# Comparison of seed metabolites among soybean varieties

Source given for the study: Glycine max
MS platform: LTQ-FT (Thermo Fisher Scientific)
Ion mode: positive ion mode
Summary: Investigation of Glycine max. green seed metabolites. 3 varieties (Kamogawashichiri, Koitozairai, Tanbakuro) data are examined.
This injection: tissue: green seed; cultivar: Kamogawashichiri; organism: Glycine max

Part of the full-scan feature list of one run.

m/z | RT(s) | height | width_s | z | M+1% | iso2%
1423.657 | 1667 | 9.0e3 | 11 | - | - | -
1171.556 | 1672 | 1.2e4 | 11 | - | - | -
1055.544 | 1678 | 1.8e4 | 11 | 1 | 44 | -
1421.662 | 1686 | 6.1e4 | 12 | 1 | 97 | 33
1422.165 | 1686 | 4.2e4 | 12 | 2 | 140 | -
711.334 | 1686 | 2.8e4 | 14 | 2 | 60 | -
524.372 | 1686 | 2.0e4 | 171 | - | - | -
959.523 | 1686 | 1.7e4 | 12 | 1 | 62 | 22
1421.600 | 1686 | 1.0e4 | 12 | 1 | 79 | -
1252.601 | 1692 | 1.1e4 | 8 | 2 | 133 | -
1083.539 | 1694 | 6.7e4 | 13 | 1 | 61 | 22
1083.506 | 1694 | 1.0e4 | 10 | 1 | 69 | -
687.323 | 1707 | 5.2e4 | 11 | 2 | 64 | -
1373.641 | 1707 | 2.5e4 | 11 | 1 | 75 | 29
1099.535 | 1707 | 1.3e4 | 11 | 1 | 63 | 31
1118.724 | 1716 | 1.6e4 | 302 | - | - | -
235.181 | 1718 | 1.4e4 | 10 | - | - | -
1391.652 | 1723 | 1.2e4 | 11 | 1 | 80 | -
696.328 | 1723 | 1.1e4 | 13 | 2 | 81 | -
1087.571 | 1729 | 3.3e4 | 11 | 1 | 61 | 21
1053.528 | 1729 | 2.2e4 | 13 | 1 | 63 | 17
235.180 | 1729 | 1.5e4 | 19 | - | - | -
1083.539 | 1734 | 3.1e4 | 13 | 1 | 59 | 20
235.181 | 1737 | 1.5e4 | 11 | - | - | -
1029.529 | 1737 | 1.1e4 | 11 | - | - | -
1245.594 | 1742 | 2.3e4 | 11 | 1 | 94 | 37
1113.550 | 1742 | 9.4e3 | 11 | - | - | -
380.032 | 1742 | 9.3e3 | 19 | - | - | -
1261.101 | 1748 | 1.3e4 | 11 | - | - | -
1275.604 | 1753 | 1.3e5 | 13 | 1 | 85 | 27
1276.105 | 1753 | 9.5e4 | 13 | 2 | 114 | -
638.305 | 1753 | 2.2e4 | 19 | 2 | 52 | -
813.464 | 1753 | 2.1e4 | 16 | 1 | 35 | -
1276.719 | 1753 | 9.9e3 | 13 | 1 | 32 | -
1275.384 | 1753 | 9.4e3 | 13 | 3 | 122 | -
1276.384 | 1753 | 9.3e3 | 13 | 1 | 24 | -
1284.119 | 1755 | 9.3e3 | 13 | 2 | 130 | -
235.181 | 1761 | 1.5e4 | 26 | - | - | -
235.180 | 1774 | 1.5e4 | 26 | 1 | 16 | -
1061.552 | 1779 | 1.2e4 | 11 | 1 | 63 | -
1245.594 | 1782 | 8.4e4 | 14 | 1 | 89 | 29
1246.095 | 1782 | 5.5e4 | 11 | 2 | 135 | -
623.300 | 1782 | 1.8e4 | 14 | 2 | 84 | -
783.454 | 1782 | 1.5e4 | 14 | 1 | 77 | 23
1246.553 | 1782 | 1.1e4 | 14 | - | - | -
1254.105 | 1784 | 1.5e4 | 11 | 2 | 120 | -
959.522 | 1790 | 6.1e4 | 13 | 1 | 62 | 23
959.461 | 1790 | 8.6e3 | 10 | 1 | 60 | -
235.180 | 1800 | 1.5e4 | 40 | - | - | -
1073.554 | 1808 | 2.8e4 | 12 | 1 | 61 | 24
1045.558 | 1813 | 1.2e5 | 12 | 1 | 63 | 24
1045.487 | 1813 | 2.0e4 | 12 | 1 | 56 | 20
380.032 | 1815 | 1.1e4 | 136 | - | - | -
635.416 | 1818 | 1.1e4 | 13 | 1 | 35 | -
913.516 | 1821 | 1.3e4 | 13 | 1 | 43 | -
1119.727 | 1826 | 1.1e4 | 233 | - | - | -
943.584 | 1833 | 2.4e4 | 15 | 1 | 50 | 19
943.558 | 1833 | 2.3e4 | 16 | 1 | 60 | 21
943.440 | 1833 | 2.1e4 | 13 | 1 | 49 | 14
943.526 | 1835 | 2.7e5 | 15 | 1 | 58 | 19
943.469 | 1835 | 3.6e4 | 15 | 1 | 54 | 19
471.757 | 1835 | 1.5e4 | 15 | 2 | 57 | -
471.749 | 1835 | 1.4e4 | 13 | 2 | 54 | -
1131.560 | 1846 | 1.2e4 | 13 | 1 | 81 | 29
810.917 | 1849 | 1.6e4 | 255 | - | - | -
810.416 | 1860 | 1.8e4 | 287 | - | - | -
1045.559 | 1860 | 1.6e4 | 13 | 1 | 65 | 27
235.180 | 1862 | 1.7e4 | 85 | 1 | 16 | -
609.281 | 1865 | 3.3e4 | 232 | - | - | -
1015.548 | 1870 | 3.4e4 | 13 | 1 | 49 | 13
1029.528 | 1878 | 4.9e4 | 13 | 1 | 57 | 23
235.181 | 1889 | 1.5e4 | 10 | - | - | -
913.516 | 1894 | 7.2e4 | 14 | 1 | 41 | 12
899.501 | 1896 | 1.3e4 | 13 | 1 | 58 | 16
269.075 | 1898 | 2.4e4 | 15 | 1 | 22 | -
269.070 | 1898 | 1.7e4 | 9 | 1 | 18 | -
646.110 | 1898 | 1.5e4 | 17 | 1 | 36 | 31
269.086 | 1898 | 1.0e4 | 17 | - | - | -
134.539 | 1898 | 9.0e3 | 9 | - | - | -
269.080 | 1900 | 1.3e5 | 13 | 1 | 5 | 2
537.155 | 1900 | 8.0e4 | 13 | 1 | 29 | 5
270.084 | 1900 | 3.2e4 | 15 | 1 | 10 | -
269.076 | 1900 | 2.4e4 | 13 | 1 | 22 | 13
269.084 | 1900 | 1.8e4 | 15 | 1 | 27 | 19
877.355 | 1900 | 1.5e4 | 17 | 1 | 42 | 13
537.135 | 1900 | 1.1e4 | 13 | 1 | 30 | -
537.166 | 1900 | 1.1e4 | 13 | 1 | 43 | 35
1029.528 | 1904 | 1.5e4 | 13 | 1 | 65 | -
941.511 | 1918 | 2.7e4 | 13 | 1 | 60 | 17
1085.551 | 1922 | 2.1e5 | 19 | 1 | 59 | 21
542.768 | 1922 | 1.4e4 | 17 | 2 | 59 | -
542.759 | 1922 | 1.3e4 | 15 | 2 | 52 | -
380.032 | 1922 | 1.1e4 | 26 | - | - | -
797.468 | 1924 | 5.1e4 | 13 | 1 | 40 | 8
1085.604 | 1924 | 1.7e4 | 22 | 1 | 65 | 33
235.180 | 1931 | 1.5e4 | 60 | 1 | 18 | -
714.552 | 1935 | 1.8e4 | 27 | 1 | 56 | 15
883.469 | 1941 | 1.2e4 | 13 | 1 | 49 | -
1117.580 | 1943 | 3.0e4 | 14 | 1 | 57 | 16
1039.547 | 1952 | 6.8e4 | 17 | 2 | 87 | -
